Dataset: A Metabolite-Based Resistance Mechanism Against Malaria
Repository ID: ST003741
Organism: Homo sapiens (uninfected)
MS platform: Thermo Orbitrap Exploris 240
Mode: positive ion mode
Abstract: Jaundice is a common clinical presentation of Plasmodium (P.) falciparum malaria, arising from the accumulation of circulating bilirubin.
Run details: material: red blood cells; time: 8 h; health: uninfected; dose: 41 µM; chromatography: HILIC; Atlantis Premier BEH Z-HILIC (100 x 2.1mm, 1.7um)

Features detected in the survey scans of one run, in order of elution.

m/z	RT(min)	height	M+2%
368.2191	9.19	9.9e4	-
180.0030	9.19	9.2e4	-
316.9818	9.19	7.7e4	-
406.1314	9.19	7.2e4	-
124.0787	9.20	3.5e5	-
102.0547	9.20	1.0e5	-
129.0656	9.22	3.9e5	-
118.0860	9.26	4.3e5	-
115.1227	9.29	4.7e5	-
494.8107	9.29	1.5e5	-
184.9852	9.31	4.2e5	-
117.1384	9.31	1.1e5	-
240.1802	9.33	1.3e5	-
103.1227	9.34	6.6e4	-
113.1071	9.36	4.5e5	-
90.0547	9.36	3.1e5	-
184.1805	9.36	2.8e5	-
424.3625	9.37	6.2e4	-
182.1648	9.39	2.0e5	-
226.9511	9.39	9.6e4	-
305.1477	9.42	1.4e5	47
242.9250	9.43	8.2e4	-
194.1172	9.45	4.2e5	-
114.0911	9.45	1.5e5	-
558.3638	9.45	7.5e4	-
171.1489	9.46	2.1e5	-
157.1332	9.48	9.2e4	-
210.1961	9.48	9.0e4	-
75.0933	9.48	6.2e4	-
159.1489	9.50	6.1e4	-
182.1648	9.53	2.2e5	-
375.3211	9.53	1.5e5	-
116.1067	9.53	1.1e5	-
156.1492	9.53	1.1e5	-
125.0707	9.53	6.6e4	-
115.1227	9.54	4.8e5	-
72.0806	9.54	2.6e5	-
284.2062	9.54	1.4e5	-
228.1954	9.54	8.3e4	-
88.0754	9.56	2.5e5	-
83.0601	9.56	2.1e5	-
129.1020	9.56	1.5e5	-
287.0803	9.56	7.3e4	-
251.1849	9.56	7.0e4	-
102.1275	9.57	3.1e5	-
299.0432	9.57	2.7e5	-
189.1230	9.57	9.3e4	-
521.1675	9.59	4.7e5	-
172.0667	9.59	4.2e5	-
285.1386	9.59	2.6e5	-
537.1415	9.59	2.2e5	-
775.2390	9.59	1.5e5	-
125.9860	9.59	1.1e5	-
759.2658	9.60	4.1e5	-
629.2257	9.60	2.1e5	-
344.2272	9.60	1.1e5	-
298.1618	9.60	1.0e5	-
790.1951	9.60	9.6e4	-
185.1645	9.60	6.7e4	-
410.1649	9.62	3.6e5	-
748.2743	9.62	2.2e5	-
264.1054	9.62	7.6e4	-
81.9209	9.63	3.4e5	-
239.0789	9.63	2.7e5	-
191.1022	9.63	2.0e5	-
167.1539	9.63	1.9e5	-
872.8068	9.63	1.3e5	-
380.3363	9.63	7.9e4	-
845.3415	9.65	5.4e5	-
312.1946	9.65	5.3e5	-
503.2002	9.65	4.5e5	-
864.8211	9.65	3.4e5	-
735.2774	9.65	2.9e5	-
477.1747	9.65	2.8e5	-
872.3058	9.65	2.7e5	-
302.1139	9.65	2.3e5	-
295.0248	9.65	2.3e5	-
481.1952	9.65	2.1e5	-
429.2001	9.65	1.8e5	-
130.0860	9.65	9.2e4	-
746.2702	9.67	3.7e5	-
152.0364	9.67	2.5e5	-
759.3392	9.67	1.9e5	-
522.2612	9.67	1.7e5	-
370.1747	9.67	1.4e5	-
144.0652	9.67	1.4e5	-
318.0786	9.67	1.2e5	-
70.0644	9.67	9.0e4	-
734.2771	9.68	6.2e5	-
265.1017	9.68	4.6e5	-
113.1071	9.68	3.3e5	-
865.8197	9.68	2.8e5	-
119.3017	9.68	2.4e5	-
268.1035	9.68	2.0e5	-
79.0210	9.68	1.4e5	-
221.0949	9.68	1.2e5	-
258.1093	9.70	5.1e5	-
845.8426	9.70	4.9e5	-
79.4785	9.70	4.2e5	-
760.3597	9.70	4.0e5	-
539.1169	9.70	3.8e5	-
99.0909	9.70	2.8e5	-
242.0981	9.70	2.3e5	-
735.7784	9.70	2.1e5	-
541.1136	9.70	1.8e5	-
136.0615	9.70	1.6e5	-
873.3058	9.70	1.4e5	-
853.3281	9.71	6.4e5	-
834.8524	9.71	5.3e5	-
768.2128	9.71	3.7e5	-
615.2260	9.71	3.2e5	-
856.3319	9.71	2.8e5	-
99.0898	9.71	1.4e5	-
521.2408	9.73	3.8e5	-
536.1218	9.73	3.0e5	-
336.0517	9.73	1.4e5	-
247.1282	9.73	1.3e5	-
60.0275	9.73	1.3e5	-
128.0703	9.73	1.3e5	-
81.9765	9.73	9.7e4	-
286.1591	9.74	3.3e5	-
81.9209	9.74	3.0e5	-
746.7708	9.74	2.7e5	-
537.1154	9.74	2.2e5	-
297.0203	9.74	1.5e5	-
759.2657	9.76	4.9e5	-
126.0547	9.76	1.2e5	-
125.0707	9.76	9.7e4	-
284.1463	9.77	5.9e5	-
521.1671	9.77	3.9e5	-
537.1413	9.77	1.8e5	-
263.0914	9.77	1.5e5	-
88.0754	9.79	2.7e5	-
299.0431	9.79	2.5e5	-
186.9806	9.79	2.1e5	-
132.0765	9.79	1.8e5	-
298.1538	9.79	1.5e5	-
217.1042	9.79	9.1e4	-
543.1495	9.79	7.1e4	-
89.1071	9.79	6.3e4	-
351.0565	9.79	6.2e4	-
76.0391	9.80	2.3e5	-
406.1311	9.80	8.5e4	-
195.1224	9.82	3.0e5	-
176.1278	9.82	6.6e4	-
113.1071	9.83	4.7e5	-
115.1227	9.83	4.5e5	-
194.1171	9.83	4.4e5	-
100.1118	9.83	1.5e5	-
368.2190	9.83	9.7e4	-
97.0758	9.83	9.1e4	-
75.0933	9.83	6.7e4	-
102.1275	9.85	2.8e5	-
72.0806	9.85	2.7e5	-
154.1336	9.85	2.6e5	-
129.1020	9.87	2.3e5	-
144.1380	9.87	7.6e4	-
241.1543	9.87	6.0e4	-
114.0659	9.88	5.3e5	-
203.2226	9.88	3.8e5	-
76.0391	9.88	3.6e5	-
114.0911	9.88	1.4e5	-
198.1170	9.88	1.4e5	-
118.0860	9.90	4.9e5	-
194.1172	9.90	4.6e5	-
171.1489	9.90	2.3e5	-
256.1752	9.90	1.6e5	-
417.2213	9.90	1.2e5	-
257.1716	9.90	6.8e4	-
154.1335	9.91	4.1e5	-
162.1121	9.91	1.8e5	-
95.0601	9.91	6.5e4	-
199.1205	9.93	2.3e5	-
395.2393	9.93	8.1e4	-
147.0719	9.94	1.7e5	-
359.0906	9.94	1.5e5	-
210.1961	9.94	9.6e4	-
472.2392	9.94	8.8e4	-
247.1082	9.96	2.9e5	-
207.0138	9.96	2.5e5	-
147.0722	9.96	1.7e5	-
245.9929	9.96	1.3e5	-
682.1575	9.96	8.5e4	-
79.0210	9.96	8.5e4	-
293.0837	9.96	8.0e4	-
262.1281	9.96	7.9e4	-
499.1428	9.96	7.9e4	-
375.0650	9.96	7.8e4	-
527.1412	9.96	7.4e4	-
200.1300	9.96	7.3e4	-
198.1274	9.97	2.0e5	-
252.1437	9.97	1.6e5	-
385.1744	9.97	1.5e5	-
514.1069	9.97	1.5e5	-
346.0563	9.97	1.4e5	-
198.1304	9.97	1.3e5	-
290.9651	9.97	1.0e5	-
495.1333	9.97	9.4e4	45
114.0659	9.99	5.3e5	-
225.1263	9.99	2.9e5	-
148.0732	9.99	1.9e5	-
337.1089	9.99	1.6e5	-
371.0464	9.99	1.5e5	-
349.0645	9.99	1.1e5	-
331.0918	9.99	1.1e5	-
270.1919	9.99	1.1e5	-
200.1275	9.99	7.6e4	-
841.4446	9.99	7.1e4	-
213.1361	9.99	7.1e4	-
244.0222	9.99	6.7e4	-
95.0601	9.99	6.4e4	-
84.0442	10.00	6.3e5	-
315.1269	10.00	2.6e5	-
101.0707	10.00	2.4e5	-
152.0315	10.00	1.7e5	-
151.0474	10.00	1.6e5	-
492.1252	10.00	1.6e5	-
477.1607	10.00	1.4e5	-
167.0213	10.00	9.4e4	-
503.1732	10.00	8.9e4	-
153.0656	10.00	7.5e4	-
147.0792	10.02	1.7e5	-
233.0781	10.02	6.5e4	-
890.7634	10.04	7.0e4	-
198.1196	10.05	2.4e5	-
129.1020	10.07	1.9e5	-
113.1071	10.08	4.8e5	-
417.2213	10.08	1.3e5	-
130.1588	10.10	3.4e5	-
69.0446	10.11	7.5e4	-
375.3210	10.13	1.3e5	-
118.1224	10.13	6.4e4	-
115.1227	10.14	4.4e5	-
184.1805	10.14	2.5e5	-
182.1648	10.14	2.0e5	-
112.0948	10.14	9.2e4	-
88.0754	10.16	2.3e5	-
143.1540	10.16	1.2e5	-
157.1332	10.16	1.1e5	-
156.1492	10.16	9.5e4	-
117.1384	10.17	9.9e4	-
162.0758	10.17	7.5e4	-
191.1387	10.19	1.6e5	-
177.0243	10.21	4.1e5	-
87.0550	10.21	2.0e5	-
198.1175	10.21	7.2e4	-
321.0333	10.21	7.1e4	-
343.0152	10.21	7.0e4	-
88.0754	10.22	2.4e5	-
192.9982	10.22	1.7e5	-
331.0595	10.22	1.1e5	-
303.0606	10.22	8.7e4	-
890.8819	10.22	6.8e4	-
347.0334	10.22	6.5e4	-
194.1172	10.24	4.4e5	-
247.1082	10.24	2.5e5	-
154.1336	10.24	2.0e5	-
199.1205	10.24	1.2e5	-
284.1059	10.24	1.2e5	-
86.0962	10.24	1.0e5	-
841.2207	10.24	9.9e4	-
252.1438	10.24	8.2e4	-
434.1266	10.24	6.9e4	-
110.0567	10.25	1.7e5	-
890.8226	10.25	7.0e4	-
60.0442	10.28	1.3e5	-
194.1172	10.30	3.9e5	-
146.1649	10.31	2.7e5	-
102.1275	10.33	2.5e5	-
182.1648	10.39	1.9e5	-
220.1052	10.44	2.8e5	-
236.0792	10.44	2.7e5	-
170.0921	10.45	7.8e4	-
189.1342	10.45	6.5e4	-
195.1543	10.47	1.9e5	-
841.3334	10.55	6.5e4	-
255.1005	10.61	3.3e5	4
323.1443	10.61	3.1e5	-
230.1131	10.62	5.8e5	-
344.0905	10.62	9.2e4	-
438.3781	10.67	6.2e4	-
250.0471	10.69	6.2e4	-
195.0794	10.70	4.1e5	5
841.4443	10.70	6.3e4	-
292.1022	10.73	1.0e5	-
274.0917	10.75	5.1e5	-
314.0841	10.75	1.3e5	-
375.2231	10.76	3.0e5	-
159.0761	10.83	3.2e5	-
198.0845	10.83	3.0e5	-
220.0664	10.83	8.2e4	-
214.0585	10.83	7.3e4	-
112.0867	10.84	3.0e5	-
348.0697	10.87	2.2e5	-
494.8108	10.90	1.4e5	-
303.8832	10.90	6.4e4	-
393.3384	10.90	6.1e4	-
130.0496	10.94	3.8e5	-
203.1499	10.94	1.1e5	-
890.7057	10.94	6.6e4	-
194.1172	10.95	4.1e5	-
207.9979	10.95	1.1e5	-
890.8226	10.95	6.4e4	-
312.1161	10.97	1.3e5	-
130.0496	10.98	5.4e5	-
118.0860	10.98	5.1e5	-
263.0822	10.98	3.3e5	-
192.0240	10.98	2.7e5	-
84.0442	10.98	2.4e5	-
333.0600	10.98	1.2e5	-
162.1122	10.98	1.0e5	-
154.1336	10.98	1.0e5	-
132.0765	10.98	8.5e4	-
351.1579	10.98	7.8e4	-
328.0900	10.98	7.0e4	-
247.1083	10.98	6.5e4	-
114.0659	11.00	3.7e5	-
72.0806	11.00	2.4e5	-
102.0547	11.00	1.7e5	-
351.0327	11.00	8.5e4	-
361.0589	11.00	6.9e4	-
374.3007	11.01	1.5e5	-
227.0336	11.01	7.5e4	-
852.3056	11.01	7.0e4	-
841.1658	11.01	7.0e4	-
841.4438	11.03	6.4e4	-
216.0627	11.09	6.0e5	-
238.0447	11.11	1.1e5	-
198.0522	11.11	6.4e4	-
194.1172	11.17	3.7e5	-
890.8228	11.18	8.0e4	-
841.4448	11.23	8.7e4	-
369.0753	11.26	7.4e4	-
392.1513	11.26	6.6e4	-
388.3163	11.26	6.4e4	-
890.7043	11.28	1.6e5	-
890.8226	11.28	1.1e5	-
841.1102	11.29	8.5e4	-
841.3886	11.29	8.2e4	-
194.1172	11.32	3.9e5	-
841.2771	11.32	1.4e5	-
890.6460	11.32	8.9e4	-
797.0528	11.32	8.1e4	-
841.5556	11.32	7.4e4	-
615.1735	11.32	6.8e4	-
346.0463	11.34	2.0e5	-
146.1649	11.34	1.7e5	-
352.0543	11.34	1.4e5	-
409.1533	11.34	7.3e4	-
890.9994	11.35	9.5e4	-
890.7643	11.35	9.3e4	-
368.0282	11.35	7.2e4	-
797.2113	11.35	7.2e4	-
796.9471	11.35	6.2e4	-
841.3330	11.40	1.2e5	-
890.5868	11.40	8.8e4	-
890.5282	11.40	7.9e4	-
194.1172	11.41	3.8e5	-
74.0971	11.45	3.3e5	-
309.1287	11.48	1.3e5	-
252.1074	11.48	9.1e4	-
708.5101	11.49	7.1e4	-
185.1281	11.51	2.4e5	-
494.8108	11.51	1.4e5	-
116.1067	11.52	1.0e5	-
303.8832	11.52	8.6e4	-
293.1158	11.54	6.7e4	-
393.3384	11.54	6.6e4	-
179.6297	11.55	7.8e4	-
190.9790	11.55	7.1e4	-
799.3164	11.57	8.9e4	-
474.1028	11.58	1.2e5	-
125.9860	11.63	2.4e5	-
194.1172	11.66	3.5e5	-
841.3886	11.66	2.1e5	-
284.2062	11.69	1.4e5	-
411.2958	11.69	1.1e5	-
370.2460	11.69	7.0e4	-
757.2504	11.69	6.8e4	-
102.1274	11.71	2.6e5	-
137.0452	11.72	1.4e5	-
891.1175	11.72	7.2e4	-
159.1489	11.72	6.5e4	-
890.7049	11.74	2.0e5	-
240.1801	11.74	1.7e5	-
207.1549	11.74	1.5e5	-
841.2219	11.75	2.3e5	-
843.8869	11.77	8.3e4	-
446.2601	11.77	7.9e4	-
185.1645	11.77	6.7e4	-
357.2633	11.78	2.2e5	-
890.9999	11.78	1.3e5	-
841.1663	11.78	1.3e5	-
306.0927	11.78	1.2e5	-
206.6502	11.78	1.1e5	-
852.4725	11.78	8.5e4	-
797.2629	11.78	7.6e4	-
842.3874	11.78	6.7e4	-
115.1227	11.80	3.3e5	-
797.2116	11.80	1.7e5	-
